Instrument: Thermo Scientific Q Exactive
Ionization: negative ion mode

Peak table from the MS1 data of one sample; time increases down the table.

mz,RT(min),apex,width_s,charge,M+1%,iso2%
397.223,2.28,2.1e5,2,-,-,-
246.008,2.28,1.3e6,8,-,-,-
156.996,2.28,1.1e6,3,-,-,-
257.067,2.28,1.0e6,17,-,-,-
112.972,2.28,6.7e5,2,-,-,-
82.954,2.28,5.6e5,2,-,-,-
523.364,2.28,4.5e5,4,-,-,-
511.327,2.28,4.4e5,5,-,-,-
331.104,2.28,4.2e5,2,-,-,-
397.369,2.28,3.2e5,1,-,-,-
451.343,2.29,1.5e6,7,-,-,-
327.426,2.29,8.2e5,2,-,-,-
367.322,2.29,7.5e5,5,-,-,-
273.062,2.29,7.3e5,5,-,-,-
465.359,2.29,6.3e5,8,-,-,-
283.628,2.29,5.9e5,2,-,-,-
194.906,2.29,5.4e5,3,-,-,-
383.190,2.29,5.0e5,1,-,-,-
95.952,2.29,4.7e5,3,-,-,-
288.609,2.29,4.6e5,2,-,-,-
73.250,2.29,4.5e5,3,-,-,-
279.409,2.29,3.3e5,1,-,-,-
403.161,2.29,2.3e5,4,-,-,-
377.201,2.29,2.2e5,2,-,-,-
70.943,2.29,2.1e5,2,-,-,-
589.519,2.29,1.2e6,4,1,48,-
315.233,2.29,8.0e5,4,-,-,-
481.390,2.29,7.4e5,6,-,-,-
282.898,2.29,7.1e5,6,-,-,-
304.408,2.29,6.3e5,2,-,-,-
296.268,2.29,6.1e5,3,-,-,-
293.248,2.29,5.2e5,5,-,-,-
373.150,2.29,4.5e5,2,-,-,-
121.031,2.29,3.3e5,5,-,-,-
380.255,2.30,7.0e5,7,-,-,-
369.119,2.30,6.6e5,3,-,-,-
448.137,2.30,6.4e5,5,-,-,-
289.618,2.30,5.4e5,5,-,-,-
483.405,2.30,5.1e5,4,-,-,-
626.272,2.30,4.9e5,7,-,-,-
441.250,2.30,2.4e5,2,-,-,-
319.241,2.30,1.1e6,5,-,-,-
375.221,2.30,9.3e5,5,-,-,-
515.305,2.30,6.6e5,7,-,-,-
553.520,2.30,6.5e5,4,-,-,-
337.275,2.30,5.5e5,5,-,-,-
345.119,2.30,4.9e5,9,-,-,-
287.106,2.30,4.1e5,6,-,-,-
99.045,2.30,2.7e5,2,-,-,-
377.236,2.31,8.8e5,5,-,-,-
126.905,2.31,7.6e5,4,-,-,-
439.379,2.31,7.4e5,5,-,-,-
323.114,2.31,5.6e5,13,-,-,-
187.061,2.31,5.3e5,5,-,-,-
235.171,2.31,5.3e5,5,-,-,-
345.228,2.31,4.3e5,5,-,-,-
429.177,2.31,4.1e5,2,-,-,-
439.343,2.31,1.3e6,5,-,-,-
413.328,2.31,1.0e6,5,-,-,-
231.051,2.31,9.2e5,8,-,-,-
509.385,2.31,7.0e5,7,-,-,-
303.439,2.31,6.7e5,6,-,-,-
283.632,2.31,6.2e5,2,-,-,-
287.078,2.31,6.0e5,5,-,-,-
465.323,2.31,5.9e5,7,-,-,-
151.040,2.31,5.3e5,5,-,-,-
353.161,2.31,5.2e5,2,-,-,-
255.632,2.31,5.1e5,3,-,-,-
446.328,2.31,5.0e5,3,-,-,-
280.085,2.31,4.9e5,2,-,-,-
397.151,2.31,4.4e5,10,-,-,-
362.182,2.31,4.4e5,2,-,-,-
327.042,2.31,4.0e5,1,-,-,-
455.192,2.31,2.1e5,4,-,-,-
254.623,2.32,1.3e6,4,-,-,-
423.311,2.32,1.0e6,5,-,-,-
525.380,2.32,6.3e5,5,-,-,-
525.416,2.32,5.7e5,5,-,-,-
437.328,2.32,5.6e5,6,-,-,-
243.051,2.32,5.1e5,6,-,-,-
358.233,2.32,5.1e5,5,-,-,-
282.154,2.32,4.8e5,4,-,-,-
282.100,2.32,4.2e5,1,-,-,-
249.186,2.32,2.6e5,2,-,-,-
467.338,2.32,1.5e6,6,-,-,-
327.109,2.32,1.4e6,9,-,-,-
371.244,2.32,1.3e6,5,-,-,-
411.312,2.32,1.2e6,8,-,-,-
483.370,2.32,9.1e5,9,-,-,-
497.348,2.32,8.8e5,5,-,-,-
453.395,2.32,8.6e5,5,-,-,-
453.322,2.32,8.3e5,3,-,-,-
441.359,2.32,8.2e5,6,-,-,-
348.203,2.32,7.9e5,3,-,-,-
299.222,2.32,7.2e5,6,-,-,-
199.025,2.32,6.9e5,4,-,-,-
379.286,2.32,6.5e5,7,-,-,-
301.239,2.32,6.2e5,5,-,-,-
481.317,2.32,6.1e5,9,-,-,-
325.094,2.32,6.1e5,5,-,-,-
